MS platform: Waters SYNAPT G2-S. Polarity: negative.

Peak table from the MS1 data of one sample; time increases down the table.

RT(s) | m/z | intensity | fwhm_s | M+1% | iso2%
536 | 335.143 | 8.3e2 | 12 | - | -
536 | 836.540 | 7.4e2 | 46 | - | -
536 | 814.531 | 7.0e2 | 44 | - | -
536 | 200.080 | 6.9e2 | 55 | - | -
536 | 784.504 | 6.4e2 | 12 | - | -
536 | 775.594 | 5.6e2 | 50 | - | -
536 | 1066.710 | 4.7e2 | 8 | - | -
536 | 993.483 | 4.5e2 | 15 | - | -
537 | 856.507 | 3.6e3 | 45 | - | -
537 | 381.226 | 3.3e3 | 4 | - | -
537 | 750.541 | 2.4e3 | 6 | - | -
537 | 1082.741 | 2.3e3 | 11 | 63 | 42
537 | 335.222 | 2.2e3 | 12 | - | -
537 | 319.231 | 2.1e3 | 57 | 24 | -
537 | 303.233 | 1.9e3 | 7 | - | -
537 | 738.505 | 1.9e3 | 6 | - | -
537 | 99.926 | 1.6e3 | 75 | - | -
537 | 191.075 | 1.5e3 | 78 | - | -
537 | 413.159 | 1.3e3 | 9 | - | -
537 | 1062.678 | 1.2e3 | 14 | 71 | -
537 | 951.574 | 1.2e3 | 19 | - | -
537 | 323.169 | 1.2e3 | 14 | - | -
537 | 1056.726 | 1.1e3 | 11 | 51 | 75
537 | 407.142 | 1.0e3 | 7 | - | -
537 | 820.513 | 9.7e2 | 16 | - | -
537 | 277.797 | 9.1e2 | 9 | - | -
537 | 523.248 | 9.1e2 | 11 | - | -
537 | 401.187 | 8.7e2 | 4 | - | -
537 | 319.195 | 8.6e2 | 11 | - | -
537 | 1108.755 | 7.8e2 | 14 | 60 | -
537 | 79.958 | 7.1e2 | 41 | - | -
537 | 837.400 | 6.9e2 | 14 | - | -
537 | 1090.705 | 6.5e2 | 21 | - | -
537 | 770.559 | 6.5e2 | 23 | - | -
537 | 810.524 | 6.4e2 | 56 | - | -
537 | 748.487 | 6.3e2 | 14 | - | -
537 | 793.523 | 6.0e2 | 6 | - | -
537 | 840.533 | 5.4e2 | 8 | - | -
537 | 818.532 | 5.3e2 | 16 | - | -
537 | 780.554 | 5.3e2 | 29 | - | -
537 | 277.779 | 4.9e2 | 8 | - | -
537 | 337.205 | 4.4e2 | 7 | - | -
538 | 793.549 | 2.6e3 | 44 | - | -
538 | 185.075 | 1.7e3 | 59 | - | -
538 | 817.555 | 1.4e3 | 34 | - | -
538 | 289.184 | 1.3e3 | 13 | - | -
538 | 687.542 | 1.2e3 | 73 | 53 | -
538 | 277.698 | 1.1e3 | 8 | - | -
538 | 835.527 | 8.1e2 | 56 | - | -
538 | 1088.694 | 7.9e2 | 10 | - | -
538 | 499.246 | 7.5e2 | 6 | - | -
538 | 367.211 | 6.4e2 | 23 | - | -
538 | 712.490 | 6.4e2 | 45 | - | -
538 | 734.474 | 5.4e2 | 36 | - | -
538 | 949.502 | 5.2e2 | 9 | - | -
538 | 277.742 | 5.2e2 | 11 | - | -
538 | 529.310 | 4.9e2 | 16 | - | -
538 | 601.323 | 4.1e2 | 11 | - | -
538 | 902.577 | 3.7e2 | 16 | - | -
540 | 542.287 | 3.4e3 | 7 | 28 | -
540 | 454.223 | 3.0e3 | 6 | - | -
540 | 668.190 | 2.7e3 | 5 | - | -
540 | 658.234 | 1.8e3 | 5 | - | -
540 | 686.408 | 1.5e3 | 5 | - | -
540 | 528.272 | 1.1e3 | 5 | - | -
540 | 518.286 | 9.7e2 | 10 | - | -
540 | 823.386 | 5.3e2 | 12 | - | -
540 | 331.191 | 4.4e2 | 22 | - | -
540 | 842.589 | 3.9e2 | 11 | - | -
541 | 671.211 | 2.6e3 | 6 | - | -
541 | 657.324 | 2.4e3 | 6 | - | -
541 | 475.261 | 2.4e3 | 6 | - | -
541 | 711.202 | 2.2e3 | 4 | 42 | -
541 | 871.458 | 2.0e3 | 6 | 62 | -
541 | 482.238 | 1.7e3 | 5 | - | -
541 | 365.196 | 1.6e3 | 6 | - | -
541 | 662.328 | 1.5e3 | 7 | 23 | -
541 | 478.224 | 9.1e2 | 6 | - | -
541 | 707.261 | 8.6e2 | 4 | - | -
541 | 844.530 | 6.8e2 | 20 | - | -
541 | 796.517 | 5.7e2 | 23 | - | -
542 | 457.235 | 3.5e3 | 4 | 23 | -
542 | 644.191 | 1.6e3 | 4 | - | -
542 | 393.294 | 1.2e3 | 8 | - | -
542 | 951.525 | 1.2e3 | 21 | - | -
542 | 844.438 | 5.9e2 | 4 | - | -
542 | 950.502 | 5.6e2 | 9 | - | -
542 | 710.407 | 4.4e2 | 4 | - | -
543 | 685.318 | 2.7e3 | 6 | 47 | -
543 | 816.570 | 1.3e3 | 10 | - | -
543 | 918.535 | 1.2e3 | 4 | - | -
543 | 745.546 | 8.2e2 | 25 | - | -
543 | 898.557 | 6.4e2 | 23 | - | -
543 | 708.914 | 5.4e2 | 20 | - | -
544 | 864.571 | 1.5e3 | 65 | - | -
544 | 343.155 | 6.2e2 | 11 | - | -
544 | 819.527 | 5.9e2 | 11 | - | -
544 | 274.885 | 4.7e2 | 4 | - | -
544 | 920.487 | 4.4e2 | 23 | - | -
545 | 741.342 | 2.0e3 | 7 | 44 | -
545 | 711.334 | 1.6e3 | 21 | - | -
545 | 954.600 | 1.3e3 | 9 | - | -
545 | 781.374 | 9.5e2 | 16 | - | -
545 | 508.308 | 7.2e2 | 7 | - | -
545 | 868.526 | 6.3e2 | 12 | - | -
545 | 839.381 | 4.6e2 | 6 | - | -
546 | 379.155 | 2.8e3 | 7 | 22 | -
546 | 183.012 | 1.7e3 | 13 | - | -
546 | 612.327 | 1.4e3 | 10 | 43 | -
546 | 451.085 | 1.1e3 | 10 | - | -
546 | 611.341 | 1.1e3 | 8 | - | -
546 | 592.259 | 8.8e2 | 8 | - | -
546 | 374.236 | 7.4e2 | 5 | - | -
546 | 114.934 | 6.6e2 | 84 | - | -
546 | 947.513 | 6.3e2 | 7 | - | -
546 | 919.553 | 6.0e2 | 7 | - | -
546 | 992.480 | 5.2e2 | 6 | - | -
546 | 411.093 | 4.2e2 | 13 | - | -
546 | 437.220 | 3.9e2 | 18 | - | -
547 | 459.229 | 1.9e3 | 7 | - | -
547 | 1068.724 | 1.9e3 | 9 | 73 | -
547 | 902.421 | 8.9e2 | 41 | 70 | -
547 | 928.438 | 5.4e2 | 27 | - | -
547 | 840.571 | 3.9e2 | 13 | - | -
548 | 673.319 | 2.2e3 | 7 | 38 | -
548 | 525.279 | 1.9e3 | 10 | - | -
548 | 743.357 | 1.2e3 | 9 | - | -
548 | 568.304 | 8.5e2 | 11 | - | -
548 | 793.527 | 7.6e2 | 9 | - | -
548 | 952.532 | 6.0e2 | 27 | - | -
548 | 867.463 | 5.6e2 | 16 | - | -
548 | 903.492 | 5.4e2 | 16 | - | -
548 | 835.390 | 4.7e2 | 15 | - | -
548 | 168.990 | 4.5e2 | 8 | - | -
549 | 629.331 | 3.6e3 | 4 | - | -
549 | 391.285 | 3.1e3 | 4 | - | -
549 | 377.196 | 2.6e3 | 5 | - | -
549 | 533.287 | 2.4e3 | 6 | 27 | -
549 | 647.318 | 2.1e3 | 7 | 33 | -
549 | 848.473 | 1.1e3 | 34 | - | -
549 | 521.267 | 7.5e2 | 8 | - | -
549 | 927.568 | 7.3e2 | 35 | - | -
549 | 844.560 | 7.1e2 | 55 | - | -
549 | 840.525 | 6.3e2 | 22 | - | -
551 | 950.520 | 1.5e3 | 59 | - | -
551 | 897.474 | 1.1e3 | 20 | - | -
551 | 496.964 | 9.9e2 | 6 | - | -
551 | 814.537 | 8.4e2 | 11 | - | -
551 | 634.237 | 7.6e2 | 6 | - | -
551 | 807.387 | 7.3e2 | 23 | 45 | -
551 | 774.543 | 7.2e2 | 8 | - | -
551 | 820.498 | 6.1e2 | 8 | - | -
551 | 816.446 | 4.5e2 | 11 | - | -
552 | 598.186 | 3.2e3 | 3 | - | -
552 | 665.289 | 3.0e3 | 6 | - | -
552 | 301.216 | 2.9e3 | 3 | - | -
552 | 600.316 | 2.0e3 | 10 | - | -
552 | 697.227 | 1.4e3 | 6 | - | -
552 | 309.205 | 1.3e3 | 4 | - | -
552 | 737.220 | 1.2e3 | 6 | - | -
552 | 598.924 | 9.9e2 | 5 | - | -
552 | 892.470 | 7.8e2 | 37 | - | -
552 | 712.339 | 7.3e2 | 19 | - | -
552 | 754.383 | 5.7e2 | 17 | - | -
552 | 794.517 | 5.6e2 | 15 | - | -
552 | 174.957 | 4.8e2 | 7 | - | -
552 | 481.311 | 3.9e2 | 15 | - | -
553 | 279.191 | 2.9e3 | 12 | - | -
553 | 734.473 | 4.0e2 | 5 | - | -
554 | 687.333 | 3.4e3 | 8 | - | -
554 | 777.545 | 2.6e3 | 73 | - | -
554 | 588.325 | 2.2e3 | 7 | - | -
554 | 818.498 | 2.0e3 | 4 | 51 | -
554 | 942.473 | 1.2e3 | 33 | - | -
554 | 737.311 | 1.0e3 | 4 | - | -
554 | 767.359 | 8.1e2 | 23 | - | -
554 | 1024.481 | 6.3e2 | 26 | - | -
554 | 849.474 | 6.0e2 | 48 | - | -
554 | 897.563 | 5.5e2 | 48 | - | -
555 | 485.277 | 3.3e3 | 7 | 27 | -
555 | 430.224 | 1.4e3 | 4 | - | -
555 | 621.333 | 8.9e2 | 51 | 56 | -
555 | 769.373 | 8.4e2 | 29 | - | -
555 | 774.505 | 8.3e2 | 13 | - | -
555 | 866.463 | 7.7e2 | 12 | - | -
555 | 199.090 | 4.5e2 | 7 | - | -
555 | 930.454 | 4.0e2 | 9 | - | -
556 | 293.086 | 1.9e3 | 6 | - | -
556 | 901.505 | 1.3e3 | 55 | - | -
556 | 864.437 | 7.4e2 | 51 | - | -
556 | 455.186 | 6.8e2 | 15 | - | -
556 | 795.395 | 4.9e2 | 8 | - | -
557 | 922.486 | 3.2e3 | 57 | - | -
557 | 779.358 | 3.0e3 | 7 | 46 | -
557 | 323.189 | 2.9e3 | 6 | - | -
557 | 529.305 | 2.1e3 | 5 | 35 | -
557 | 753.377 | 1.7e3 | 15 | - | -
557 | 612.314 | 1.7e3 | 4 | - | -
557 | 599.271 | 1.5e3 | 7 | - | -
557 | 573.329 | 1.1e3 | 4 | - | -
